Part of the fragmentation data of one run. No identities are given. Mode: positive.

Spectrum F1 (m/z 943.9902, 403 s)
944.000	100
339.298	22
467.904	11
410.972	10
761.309	10
197.065	9
897.226	9
176.981	9
559.972	9
894.988	9
758.687	8
564.769	8
644.026	8
595.923	7
671.510	7
700.987	7
707.008	7
884.556	7

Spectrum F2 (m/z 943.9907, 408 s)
943.980	100
914.290	12
567.025	10
280.916	10
727.532	9
597.055	9
663.329	9
765.925	9
345.015	9
804.023	9
339.197	8
613.279	8
136.924	8
322.246	8
726.547	8
859.027	8
898.179	8
233.076	7

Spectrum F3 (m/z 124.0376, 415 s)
124.039	100
88.023	14
84.957	12
78.033	7
116.973	7
97.078	6

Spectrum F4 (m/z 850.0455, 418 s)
808.003	100
850.039	42
808.996	12
675.959	6
471.973	4

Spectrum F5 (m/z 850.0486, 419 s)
808.003	100
850.053	37
808.997	19
675.976	10
543.955	6
806.729	6
655.974	6
810.011	5
807.082	4
248.896	4

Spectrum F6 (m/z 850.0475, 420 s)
808.004	100
850.047	32
675.985	20
808.999	16
810.007	6
523.964	5
543.965	5
569.947	4

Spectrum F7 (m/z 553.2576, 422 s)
553.256	100
536.998	15
527.996	12
537.996	8
539.510	7
548.520	6
528.982	5
419.187	5
540.349	4
458.929	4
550.202	4
386.148	3
426.872	3
163.029	3
263.119	3
505.861	3
520.942	3
480.830	3

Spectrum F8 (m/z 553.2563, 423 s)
553.258	100
536.995	17
533.254	13
537.985	13
115.966	12
527.987	10
530.856	9
248.887	9
519.019	9
158.106	8
250.915	8
527.605	8
550.386	8
145.089	7
419.253	7
520.913	7
436.798	7
489.877	7

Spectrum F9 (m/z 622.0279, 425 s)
622.029	100
619.389	10
331.957	9
540.019	8
289.946	7
371.948	6
188.990	5
548.801	5
287.943	5
235.820	5
476.251	5
574.740	5
311.923	4
212.903	4
304.245	4
496.990	4
175.033	4
243.949	4

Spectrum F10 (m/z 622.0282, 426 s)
622.027	100
619.363	10
475.996	9
310.011	8
415.971	8
415.905	8
139.076	8
570.081	7
207.917	7
429.098	7
515.306	7
314.999	6
362.273	6
606.458	6
283.962	6
287.948	6
243.934	6
289.940	6

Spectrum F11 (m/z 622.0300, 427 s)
622.029	100
619.363	15
333.794	12
523.163	9
540.002	8
361.230	8
237.878	7
577.618	6
268.988	6
395.961	6
272.933	6
454.831	6
539.195	6
579.987	6
159.081	6
546.003	6
546.845	6
613.031	6

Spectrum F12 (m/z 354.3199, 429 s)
354.317	100
331.297	49
140.898	15
328.404	14
344.107	14
139.080	13
313.305	13
75.024	11
147.082	11
101.071	10
158.969	10
80.947	10
184.061	10
123.119	10
352.255	10
164.114	9
170.996	9
239.233	9

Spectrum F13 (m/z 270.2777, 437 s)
209.108	100
180.087	81
245.926	81
123.119	67
149.129	56
229.073	47
228.822	42
140.893	39

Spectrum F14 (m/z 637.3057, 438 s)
637.304	100
581.245	33
393.083	19
525.178	11
582.250	11
337.024	10
469.119	6
338.021	3
581.175	3
169.077	3
227.045	2
526.192	2
634.386	2
250.849	2
336.942	2
574.799	2
623.810	2
578.066	1

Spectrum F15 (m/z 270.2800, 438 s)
138.100	100
220.898	76
217.992	68
114.968	66
211.018	66
250.910	66
82.946	61
224.939	55
251.199	47
245.225	45
243.105	42
252.231	29

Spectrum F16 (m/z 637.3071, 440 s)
637.305	100
581.246	59
337.028	25
393.085	18
525.167	15
582.253	15
331.217	11
583.271	9
394.093	8
338.028	5
391.961	5
566.490	4
593.236	4
189.161	4
239.053	4
257.058	4
291.032	4
314.813	4

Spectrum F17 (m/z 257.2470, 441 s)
257.245	100
77.006	8
89.061	7
201.183	7
215.982	7
97.100	7
123.111	6
132.963	6
197.193	6
219.211	6
97.063	6
132.064	6
167.034	6
216.936	6
86.094	5
234.853	5
212.884	5
233.948	5

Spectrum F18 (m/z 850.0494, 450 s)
808.003	100
850.045	27
808.995	25
675.979	9
810.008	7
245.935	5
563.953	5
809.046	5
807.900	5
317.932	5
431.941	5
248.913	4
319.928	4

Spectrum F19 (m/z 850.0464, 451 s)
808.002	100
850.040	37
809.001	15
807.939	10
675.980	7
185.943	6
245.939	5
563.958	5
655.984	5
810.010	5
675.916	5
379.711	4

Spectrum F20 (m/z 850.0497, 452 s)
807.998	100
850.058	63
809.002	28
807.913	17
431.950	12
675.986	11
245.938	7
368.974	7
471.941	7
696.000	6
808.942	6
411.933	6
449.950	5
544.886	5
270.283	5
317.924	5
676.986	5
167.018	4

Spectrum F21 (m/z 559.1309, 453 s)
559.128	100
301.062	15
373.099	14
226.042	8
355.070	7
225.054	6
370.717	6
424.865	5
144.094	5
449.902	5
223.075	5
374.105	5
140.968	4
375.174	4
537.872	4
267.013	4
292.050	4
358.179	4

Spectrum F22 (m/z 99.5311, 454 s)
97.010	100
96.008	65
88.001	59
79.000	54

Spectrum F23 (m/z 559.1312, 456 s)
559.133	100
373.102	16
227.050	12
357.065	11
371.096	10
374.110	9
223.066	8
301.065	7
515.312	6
224.059	5
225.053	5
356.071	5
285.805	5
299.075	5
266.998	4
459.563	4
136.973	4
476.093	3

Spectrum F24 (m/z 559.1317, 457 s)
559.132	100
287.013	14
301.057	13
373.099	12
538.857	11
251.972	10
300.064	10
519.659	10
276.839	10
374.098	10
87.042	9
339.804	9
357.223	9
162.806	9
167.005	9
371.210	9
402.310	9
134.105	8

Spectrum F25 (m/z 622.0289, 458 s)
622.026	100
619.383	13
175.137	10
329.956	8
291.220	8
393.967	7
351.025	6
558.044	6
368.733	6
619.057	6
475.823	6
347.168	5
311.948	5
331.212	5
620.372	5
117.091	5
287.943	5
341.403	5

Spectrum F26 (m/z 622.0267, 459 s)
622.028	100
619.369	12
175.131	11
243.945	7
290.929	7
558.034	7
117.096	6
177.989	6
180.975	6
395.942	6
540.023	6
233.183	5
265.940	5
426.851	5
533.298	5
153.978	5
478.014	5
540.816	5

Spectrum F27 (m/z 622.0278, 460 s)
622.031	100
620.364	16
411.984	10
619.379	10
568.738	9
331.947	8
245.938	7
319.164	7
540.006	7
540.331	7
266.948	6
84.939	6
419.970	6
393.966	6
537.552	6
172.989	6
324.958	6
87.059	5

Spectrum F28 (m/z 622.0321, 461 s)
622.028	100
620.380	19
267.943	14
555.085	7
159.136	6
245.932	6
540.010	6
538.982	6
250.968	5
301.132	5
565.699	5
565.075	5
535.123	5
455.984	5
600.352	5
357.180	4
527.360	4
536.928	4

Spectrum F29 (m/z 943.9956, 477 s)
943.997	100
500.938	15
794.712	14
352.770	11
338.010	11
576.894	11
534.496	10
400.910	10
263.072	9
489.307	9
604.599	9
134.992	8
177.011	8
383.053	8
614.908	8
907.602	8
669.568	8
290.924	7

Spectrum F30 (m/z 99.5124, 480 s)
88.004	100
98.006	54
97.029	51
97.009	43
96.929	15
97.127	10

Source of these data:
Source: Mus musculus
MS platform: Bruker impact HD (Q-TOF)
Preparation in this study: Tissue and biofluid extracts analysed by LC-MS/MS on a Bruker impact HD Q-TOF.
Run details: treatment: saline (vehicle control); time: embryonic day 17.5
Title: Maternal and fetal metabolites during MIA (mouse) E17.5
